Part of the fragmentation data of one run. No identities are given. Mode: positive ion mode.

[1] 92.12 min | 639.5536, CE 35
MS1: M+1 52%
191.034 = 14
219.099 = 14
312.803 = 9
369.394 = 32
371.406 = 23
387.237 = 43
389.397 = 100
407.266 = 39
429.432 = 10
467.295 = 9
480.393 = 8
527.772 = 8
593.407 = 11
595.542 = 8
597.836 = 8
611.122 = 8
611.757 = 21
620.763 = 54
621.602 = 71
622.482 = 16
624.748 = 9
630.409 = 12

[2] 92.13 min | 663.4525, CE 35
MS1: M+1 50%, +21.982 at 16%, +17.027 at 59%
495.436 = 6
551.300 = 54
607.335 = 100

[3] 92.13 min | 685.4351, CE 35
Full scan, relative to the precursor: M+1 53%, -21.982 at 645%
351.396 = 35
363.192 = 12
367.388 = 16
385.202 = 13
397.216 = 24
417.304 = 13
441.664 = 11
443.467 = 14
463.513 = 11
543.398 = 14
546.416 = 12
624.970 = 34
631.462 = 23
638.995 = 76
640.026 = 14
640.680 = 13
649.059 = 68
649.830 = 13
666.222 = 50
667.282 = 100
668.621 = 20
675.861 = 11

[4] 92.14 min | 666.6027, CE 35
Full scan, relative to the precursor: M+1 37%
225.193 = 4
336.221 = 4
368.058 = 4
440.192 = 4
465.318 = 4
496.470 = 6
497.299 = 4
553.380 = 28
554.371 = 44
602.183 = 7
606.598 = 4
608.817 = 7
609.644 = 36
610.417 = 100
620.103 = 7
621.108 = 7
622.489 = 4
646.105 = 3
647.961 = 13
648.620 = 36
649.515 = 10
651.545 = 4

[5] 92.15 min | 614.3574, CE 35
282.305 = 20
283.321 = 49
310.232 = 18
409.255 = 21
425.409 = 23
443.491 = 20
509.450 = 23
516.455 = 17
525.380 = 17
546.547 = 15
553.542 = 34
554.687 = 15
559.536 = 19
560.387 = 15
561.397 = 14
567.606 = 57
568.267 = 20
569.305 = 19
570.753 = 15
595.843 = 100
596.506 = 97
597.212 = 50

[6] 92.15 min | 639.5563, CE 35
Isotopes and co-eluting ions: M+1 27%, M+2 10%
204.986 = 6
249.300 = 7
336.857 = 9
369.386 = 20
371.178 = 16
373.239 = 6
386.747 = 13
387.409 = 30
388.721 = 12
389.401 = 100
405.235 = 11
407.134 = 67
469.268 = 7
537.154 = 6
583.552 = 6
593.760 = 10
603.557 = 13
608.307 = 6
611.583 = 24
620.767 = 40
621.641 = 98
627.568 = 8

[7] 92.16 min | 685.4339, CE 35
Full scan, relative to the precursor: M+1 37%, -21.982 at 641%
263.265 = 13
358.368 = 9
430.109 = 12
441.327 = 8
467.849 = 11
510.940 = 10
515.341 = 14
531.523 = 9
555.578 = 13
583.540 = 8
597.520 = 15
603.405 = 18
604.938 = 9
625.481 = 35
626.736 = 15
639.414 = 23
641.880 = 10
649.424 = 11
653.256 = 11
666.677 = 100
667.605 = 87
668.789 = 19

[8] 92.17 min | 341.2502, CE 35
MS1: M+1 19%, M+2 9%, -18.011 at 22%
120.975 = 3
135.048 = 3
159.052 = 2
169.068 = 4
173.053 = 3
247.182 = 6
295.258 = 3
299.283 = 3
305.319 = 4
313.165 = 3
323.243 = 100

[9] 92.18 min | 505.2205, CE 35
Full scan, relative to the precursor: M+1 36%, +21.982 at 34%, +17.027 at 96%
215.145 = 4
223.220 = 13
245.137 = 19
263.060 = 26
265.111 = 5
363.297 = 5
369.206 = 17
378.906 = 5
381.254 = 18
383.291 = 39
399.156 = 34
405.359 = 5
417.364 = 9
431.317 = 4
443.437 = 4
447.213 = 9
459.531 = 10
469.278 = 4
475.462 = 6
486.519 = 28
487.223 = 100
488.114 = 8

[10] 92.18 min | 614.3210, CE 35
281.774 = 20
283.265 = 23
323.364 = 17
334.366 = 14
352.138 = 15
411.312 = 14
479.166 = 11
512.008 = 13
525.376 = 13
539.435 = 11
553.464 = 16
558.040 = 16
564.930 = 16
567.526 = 41
568.465 = 21
569.596 = 27
582.345 = 11
583.393 = 14
586.615 = 19
595.358 = 75
596.429 = 100
597.316 = 15

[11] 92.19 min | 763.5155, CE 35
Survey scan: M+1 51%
311.274 = 23
371.279 = 13
383.212 = 16
425.379 = 16
478.243 = 13
527.339 = 13
533.395 = 12
541.674 = 18
571.747 = 30
577.763 = 14
587.294 = 12
606.490 = 13
607.544 = 34
645.657 = 15
664.463 = 26
703.907 = 12
705.452 = 32
709.832 = 20
720.014 = 14
744.641 = 68
745.575 = 100
747.463 = 12

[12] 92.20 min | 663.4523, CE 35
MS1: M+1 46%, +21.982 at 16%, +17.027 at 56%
495.397 = 5
496.406 = 2
551.340 = 41
552.336 = 20
607.362 = 100
608.353 = 43

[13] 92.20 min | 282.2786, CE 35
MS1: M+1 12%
94.987 = 5
97.079 = 3
109.057 = 5
111.095 = 4
128.037 = 4
135.043 = 7
137.116 = 4
139.112 = 3
149.092 = 7
151.079 = 4
153.177 = 3
163.066 = 8
170.062 = 3
177.150 = 5
184.182 = 5
191.194 = 4
198.214 = 4
212.233 = 6
226.251 = 4
247.261 = 79
265.194 = 100
266.059 = 6

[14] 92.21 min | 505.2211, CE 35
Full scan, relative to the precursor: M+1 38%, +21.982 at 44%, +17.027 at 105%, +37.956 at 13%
185.080 = 13
191.182 = 4
215.030 = 17
223.250 = 17
229.139 = 10
233.044 = 5
235.266 = 4
245.082 = 31
263.030 = 45
265.305 = 5
361.308 = 9
369.246 = 16
381.251 = 25
383.250 = 66
399.156 = 34
447.364 = 5
459.454 = 6
463.866 = 3
468.842 = 4
486.670 = 25
487.360 = 100
488.263 = 4

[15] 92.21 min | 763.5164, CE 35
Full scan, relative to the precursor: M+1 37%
319.306 = 12
375.052 = 15
449.534 = 22
464.410 = 12
475.168 = 13
486.258 = 13
503.550 = 13
534.464 = 29
552.644 = 18
559.418 = 20
578.378 = 23
592.336 = 12
604.771 = 14
607.780 = 16
649.490 = 13
662.708 = 16
663.372 = 26
671.614 = 12
705.456 = 13
717.290 = 25
745.138 = 100
745.808 = 53

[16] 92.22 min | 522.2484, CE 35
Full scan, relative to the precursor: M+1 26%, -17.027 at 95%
385.263 = 3
459.398 = 2
463.379 = 3
503.404 = 9
504.529 = 25
505.148 = 100

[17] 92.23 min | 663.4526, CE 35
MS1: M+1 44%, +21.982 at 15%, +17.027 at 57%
495.367 = 5
551.369 = 39
552.420 = 16
607.388 = 100
608.349 = 35

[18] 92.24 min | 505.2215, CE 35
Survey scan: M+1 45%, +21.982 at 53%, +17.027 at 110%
167.185 = 4
185.095 = 11
215.017 = 7
223.211 = 14
228.983 = 5
245.000 = 21
263.107 = 39
265.123 = 8
291.162 = 3
305.071 = 4
369.156 = 12
381.189 = 14
383.280 = 59
399.147 = 31
431.312 = 3
443.439 = 4
445.333 = 10
469.328 = 6
485.348 = 3
486.281 = 12
487.280 = 100
488.112 = 4

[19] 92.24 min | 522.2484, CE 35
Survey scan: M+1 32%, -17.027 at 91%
385.055 = 4
461.318 = 3
503.399 = 5
504.427 = 14
505.167 = 100

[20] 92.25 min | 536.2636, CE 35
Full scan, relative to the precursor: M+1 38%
263.208 = 5
265.118 = 4
385.159 = 12
399.052 = 7
505.150 = 100
517.434 = 6
518.392 = 3

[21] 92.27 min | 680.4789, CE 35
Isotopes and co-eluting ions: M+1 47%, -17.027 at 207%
320.380 = 44
328.281 = 27
380.108 = 35
434.525 = 30
451.077 = 23
475.110 = 24
521.707 = 32
534.611 = 25
552.955 = 23
560.321 = 20
619.488 = 22
620.489 = 29
621.367 = 27
622.604 = 23
634.660 = 38
636.410 = 55
652.112 = 23
659.922 = 22
661.630 = 45
662.606 = 100
663.514 = 19
665.546 = 31

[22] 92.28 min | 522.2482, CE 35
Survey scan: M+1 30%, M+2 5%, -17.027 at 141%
385.188 = 3
486.915 = 4
503.415 = 5
505.273 = 100

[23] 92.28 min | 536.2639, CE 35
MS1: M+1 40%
263.083 = 4
265.162 = 5
383.220 = 3
385.214 = 9
399.172 = 7
487.312 = 3
505.183 = 100
517.473 = 5
518.422 = 3

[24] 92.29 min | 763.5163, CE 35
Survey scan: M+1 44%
264.956 = 26
279.203 = 26
321.295 = 26
385.359 = 33
463.430 = 49
519.312 = 31
545.714 = 31
589.587 = 54
637.520 = 26
662.677 = 52
667.947 = 49
700.238 = 29
717.003 = 47
719.178 = 42
720.029 = 49
726.029 = 45
732.486 = 57
739.936 = 43
744.692 = 100
745.717 = 73
746.392 = 43
747.665 = 27

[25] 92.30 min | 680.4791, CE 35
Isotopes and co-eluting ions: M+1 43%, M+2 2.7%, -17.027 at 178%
237.069 = 12
312.189 = 6
324.392 = 9
383.276 = 12
389.451 = 8
460.538 = 7
496.250 = 6
505.043 = 7
557.970 = 7
567.446 = 9
578.643 = 6
591.442 = 6
601.599 = 7
618.010 = 6
619.497 = 9
634.342 = 10
636.809 = 6
637.492 = 8
655.323 = 7
661.278 = 8
662.463 = 100
663.378 = 11

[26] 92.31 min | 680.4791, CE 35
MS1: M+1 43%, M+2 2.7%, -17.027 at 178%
236.972 = 20
420.503 = 18
421.503 = 12
451.013 = 14
453.375 = 16
463.319 = 22
509.425 = 12
531.649 = 12
560.110 = 28
569.433 = 21
593.842 = 12
602.948 = 15
623.523 = 18
625.510 = 14
632.386 = 13
635.352 = 34
638.680 = 12
645.255 = 12
646.195 = 22
662.939 = 65
663.713 = 100
665.802 = 12

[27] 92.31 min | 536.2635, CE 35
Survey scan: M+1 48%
263.006 = 3
265.161 = 4
383.300 = 2
385.072 = 11
399.253 = 5
487.285 = 4
505.165 = 100
517.466 = 3
518.503 = 2

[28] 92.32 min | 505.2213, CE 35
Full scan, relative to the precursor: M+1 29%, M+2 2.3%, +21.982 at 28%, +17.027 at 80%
214.986 = 9
223.037 = 20
224.235 = 9
245.058 = 36
263.087 = 44
264.154 = 27
265.043 = 16
369.125 = 12
370.184 = 9
381.331 = 16
383.300 = 44
384.348 = 39
399.198 = 15
400.180 = 22
417.191 = 13
443.132 = 9
447.511 = 12
460.161 = 9
475.276 = 18
487.491 = 75
488.316 = 100
496.690 = 11

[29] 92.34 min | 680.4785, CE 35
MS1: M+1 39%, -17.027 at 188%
395.389 = 18
419.497 = 15
459.450 = 42
462.181 = 29
510.488 = 14
511.342 = 14
606.822 = 16
617.524 = 46
618.935 = 29
620.409 = 21
623.304 = 29
634.210 = 19
635.483 = 16
636.310 = 25
638.681 = 18
644.375 = 17
647.813 = 20
660.404 = 16
661.690 = 100
662.620 = 100
663.639 = 36
667.066 = 53

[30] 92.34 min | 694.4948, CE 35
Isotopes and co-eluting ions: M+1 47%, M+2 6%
607.491 = 7
663.368 = 100

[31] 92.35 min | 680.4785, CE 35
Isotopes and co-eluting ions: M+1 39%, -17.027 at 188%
326.398 = 9
405.455 = 9
479.467 = 11
509.336 = 15
513.284 = 13
514.922 = 14
543.064 = 9
568.399 = 8
569.502 = 20
577.595 = 9
593.737 = 9
607.559 = 11
621.458 = 21
623.535 = 9
625.332 = 34
627.328 = 9
634.449 = 11
635.602 = 15
636.580 = 9
645.510 = 11
662.746 = 45
663.520 = 100

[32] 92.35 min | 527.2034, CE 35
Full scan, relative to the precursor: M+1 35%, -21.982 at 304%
249.119 = 39
250.280 = 4
273.083 = 3
277.028 = 3
295.369 = 3
309.277 = 4
334.801 = 5
363.275 = 4
378.973 = 3
391.260 = 100
392.341 = 13
407.232 = 82
408.212 = 12
469.428 = 3
480.448 = 3
481.361 = 6
482.479 = 4
485.768 = 5
495.360 = 4
498.257 = 5
508.671 = 22
509.404 = 21

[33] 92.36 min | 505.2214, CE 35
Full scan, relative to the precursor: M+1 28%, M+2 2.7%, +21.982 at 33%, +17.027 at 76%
185.196 = 17
215.023 = 8
223.160 = 13
229.271 = 9
245.039 = 20
246.060 = 21
263.094 = 37
264.205 = 17
265.156 = 10
368.980 = 9
370.197 = 24
381.221 = 9
383.356 = 27
384.352 = 38
399.034 = 20
400.155 = 35
431.465 = 10
447.454 = 20
457.006 = 9
459.504 = 9
488.366 = 100
489.294 = 7

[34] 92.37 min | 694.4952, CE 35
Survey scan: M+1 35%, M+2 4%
607.355 = 7
663.387 = 100

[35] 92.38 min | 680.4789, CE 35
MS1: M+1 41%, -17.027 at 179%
285.286 = 9
315.372 = 13
379.430 = 9
419.319 = 14
423.740 = 12
461.379 = 10
475.535 = 9
492.651 = 12
493.488 = 9
537.643 = 14
541.701 = 10
593.486 = 8
619.297 = 11
621.664 = 23
623.490 = 19
625.854 = 10
626.850 = 10
635.767 = 12
653.647 = 12
662.594 = 38
663.583 = 100
665.353 = 9

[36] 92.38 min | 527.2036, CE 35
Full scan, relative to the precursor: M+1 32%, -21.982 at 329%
243.005 = 4
249.142 = 30
271.218 = 4
281.349 = 3
324.188 = 4
339.241 = 5
349.312 = 4
363.299 = 3
391.217 = 100
392.258 = 9
407.263 = 76
408.204 = 4
447.493 = 3
467.389 = 5
470.686 = 3
481.438 = 3
483.387 = 3
485.895 = 4
491.376 = 5
506.714 = 3
508.486 = 10
509.447 = 23

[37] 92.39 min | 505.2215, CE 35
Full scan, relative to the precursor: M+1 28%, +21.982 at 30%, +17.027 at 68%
185.174 = 18
215.025 = 8
223.156 = 20
224.121 = 8
245.006 = 35
246.110 = 15
263.006 = 47
264.071 = 24
369.124 = 11
370.157 = 17
381.335 = 20
382.248 = 9
383.204 = 56
384.294 = 63
399.169 = 24
400.060 = 25
417.370 = 8
444.186 = 11
447.477 = 18
475.246 = 12
487.338 = 60
488.270 = 100

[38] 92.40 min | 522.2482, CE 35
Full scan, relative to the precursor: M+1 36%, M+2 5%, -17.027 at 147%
309.353 = 3
337.367 = 3
385.102 = 2
386.323 = 2
402.724 = 2
462.245 = 2
463.382 = 2
465.272 = 2
481.580 = 3
504.466 = 7
505.409 = 49
506.209 = 100

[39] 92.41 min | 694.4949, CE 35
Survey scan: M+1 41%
607.335 = 8
663.406 = 100

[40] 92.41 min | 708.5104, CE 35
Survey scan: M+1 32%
607.312 = 14
663.381 = 100
690.060 = 3

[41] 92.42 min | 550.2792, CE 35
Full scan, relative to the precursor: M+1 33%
263.228 = 5
265.188 = 7
383.267 = 5
385.135 = 13
399.213 = 10
487.233 = 4
489.310 = 3
504.573 = 8
505.201 = 100
531.409 = 9
532.447 = 9

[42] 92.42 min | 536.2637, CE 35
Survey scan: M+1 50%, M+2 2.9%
263.151 = 4
264.223 = 3
265.063 = 5
383.230 = 3
385.244 = 8
386.249 = 8
399.124 = 7
400.138 = 6
477.392 = 3
479.069 = 2
488.119 = 3
491.439 = 6
493.240 = 2
504.562 = 8
505.219 = 89
506.258 = 100
518.344 = 6
519.478 = 13

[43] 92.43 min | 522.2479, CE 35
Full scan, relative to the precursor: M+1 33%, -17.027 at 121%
241.201 = 3
263.137 = 2
321.239 = 2
351.282 = 2
433.485 = 2
463.418 = 5
465.509 = 2
477.194 = 5
486.470 = 2
487.519 = 3
504.468 = 8
505.409 = 48
506.283 = 100

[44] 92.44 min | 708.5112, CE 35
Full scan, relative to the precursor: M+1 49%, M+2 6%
607.456 = 20
663.366 = 100

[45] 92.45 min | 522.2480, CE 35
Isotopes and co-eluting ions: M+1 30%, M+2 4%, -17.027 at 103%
309.224 = 3
386.016 = 3
405.362 = 4
419.221 = 2
462.934 = 2
463.655 = 4
465.036 = 3
477.320 = 3
479.292 = 2
505.124 = 46
506.201 = 100

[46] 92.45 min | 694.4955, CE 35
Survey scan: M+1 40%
607.355 = 6
608.383 = 6
663.426 = 100
664.441 = 66
677.505 = 2

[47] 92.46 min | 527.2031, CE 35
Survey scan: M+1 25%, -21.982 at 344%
184.972 = 3
249.090 = 24
250.132 = 5
287.162 = 5
337.412 = 4
349.111 = 4
391.278 = 100
392.309 = 14
407.246 = 76
408.291 = 6
425.340 = 5
433.516 = 3
439.344 = 3
445.431 = 5
462.877 = 3
465.365 = 3
481.268 = 6
483.133 = 4
485.793 = 5
490.975 = 5
508.440 = 10
509.425 = 43

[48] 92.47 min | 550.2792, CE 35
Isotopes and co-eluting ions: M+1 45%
263.044 = 7
265.109 = 9
383.277 = 3
385.116 = 13
399.151 = 10
446.395 = 2
487.289 = 5
489.526 = 3
491.526 = 3
504.472 = 7
505.269 = 100
531.579 = 11
532.463 = 9
533.622 = 2

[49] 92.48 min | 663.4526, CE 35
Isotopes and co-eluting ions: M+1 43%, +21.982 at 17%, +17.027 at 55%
495.369 = 6
551.346 = 50
607.361 = 100

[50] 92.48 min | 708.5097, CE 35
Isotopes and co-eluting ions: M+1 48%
607.370 = 16
663.414 = 100

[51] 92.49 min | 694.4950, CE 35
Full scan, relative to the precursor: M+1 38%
607.341 = 5
608.425 = 8
663.370 = 100
664.445 = 100
677.490 = 3

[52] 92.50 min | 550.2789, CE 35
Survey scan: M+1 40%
223.143 = 3
245.127 = 4
263.141 = 5
265.063 = 8
369.203 = 3
383.199 = 6
385.036 = 17
399.091 = 8
487.274 = 6
489.474 = 2
491.757 = 3
505.134 = 100
508.302 = 2
531.511 = 12
532.473 = 7

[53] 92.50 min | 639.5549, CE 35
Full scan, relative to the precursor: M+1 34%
237.142 = 5
255.312 = 6
303.178 = 5
305.008 = 10
337.391 = 5
369.391 = 21
371.363 = 30
387.260 = 28
389.293 = 100
390.798 = 5
404.870 = 5
406.339 = 9
406.966 = 49
425.203 = 12
429.812 = 5
507.414 = 7
537.027 = 6
579.441 = 15
607.302 = 5
611.533 = 25
620.748 = 32
621.578 = 55

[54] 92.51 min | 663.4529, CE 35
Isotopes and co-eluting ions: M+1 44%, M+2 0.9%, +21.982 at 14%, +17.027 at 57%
495.451 = 6
551.313 = 55
607.343 = 100

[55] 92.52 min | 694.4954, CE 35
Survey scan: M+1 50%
607.382 = 7
608.452 = 7
663.413 = 85
664.485 = 100
677.580 = 2

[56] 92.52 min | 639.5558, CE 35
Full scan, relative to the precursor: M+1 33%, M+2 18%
205.020 = 10
219.159 = 9
228.043 = 5
275.259 = 5
351.392 = 5
369.332 = 14
387.336 = 37
389.294 = 81
406.127 = 13
406.935 = 59
429.800 = 6
453.535 = 6
467.365 = 5
552.048 = 6
565.490 = 9
581.378 = 10
603.487 = 6
604.368 = 5
611.552 = 18
620.514 = 24
621.475 = 100
622.403 = 11

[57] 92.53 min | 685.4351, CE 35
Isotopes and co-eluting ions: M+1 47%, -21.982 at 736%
313.197 = 8
341.328 = 8
381.422 = 12
383.118 = 6
506.432 = 10
513.608 = 10
515.549 = 8
598.749 = 7
611.574 = 8
622.411 = 12
624.524 = 8
625.641 = 25
627.128 = 9
635.967 = 18
639.084 = 18
639.883 = 10
642.088 = 11
649.647 = 11
652.605 = 7
653.353 = 8
666.656 = 69
667.553 = 100

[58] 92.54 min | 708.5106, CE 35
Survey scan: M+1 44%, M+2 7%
607.388 = 11
608.363 = 16
663.414 = 100
664.471 = 88
691.680 = 5

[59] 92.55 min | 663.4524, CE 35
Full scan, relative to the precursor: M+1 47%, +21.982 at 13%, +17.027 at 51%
495.420 = 7
551.290 = 52
607.365 = 100

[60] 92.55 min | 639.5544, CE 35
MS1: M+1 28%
205.191 = 10
309.069 = 5
313.187 = 4
331.255 = 4
369.451 = 8
371.378 = 12
387.236 = 26
389.417 = 72
405.337 = 4
406.132 = 6
406.874 = 29
553.467 = 5
565.550 = 4
585.911 = 3
594.048 = 3
595.423 = 5
603.517 = 6
611.518 = 17
620.538 = 13
621.491 = 100
622.720 = 4
629.688 = 4

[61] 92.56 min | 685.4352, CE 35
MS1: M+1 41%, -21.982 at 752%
269.255 = 10
332.194 = 8
415.488 = 12
439.487 = 7
453.469 = 12
484.518 = 8
535.174 = 8
551.482 = 10
569.535 = 8
571.424 = 7
585.303 = 8
594.546 = 7
621.120 = 14
625.602 = 33
627.551 = 17
635.377 = 9
639.335 = 11
649.112 = 9
650.129 = 11
665.915 = 8
667.110 = 100
668.111 = 23

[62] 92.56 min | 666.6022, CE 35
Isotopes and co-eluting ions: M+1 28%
415.487 = 4
466.380 = 4
493.279 = 7
498.559 = 9
552.330 = 9
553.428 = 40
554.448 = 32
559.485 = 4
578.576 = 7
580.625 = 6
606.698 = 8
608.746 = 6
609.609 = 51
610.518 = 100
620.339 = 7
622.474 = 6
625.240 = 4
630.899 = 10
633.372 = 5
648.032 = 8
648.693 = 42
649.576 = 12

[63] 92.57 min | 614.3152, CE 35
343.182 = 22
353.363 = 13
455.485 = 20
467.378 = 11
483.536 = 14
510.549 = 16
515.566 = 19
524.810 = 16
540.125 = 13
541.608 = 16
550.089 = 35
553.506 = 33
564.520 = 11
566.931 = 16
567.676 = 45
568.749 = 11
571.515 = 17
578.638 = 25
581.590 = 15
586.262 = 13
595.419 = 100
596.458 = 57

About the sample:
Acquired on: LTQ-FT (Thermo Fisher Scientific)
Run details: a blank or control run
Project: LC-MS analysis of parsley
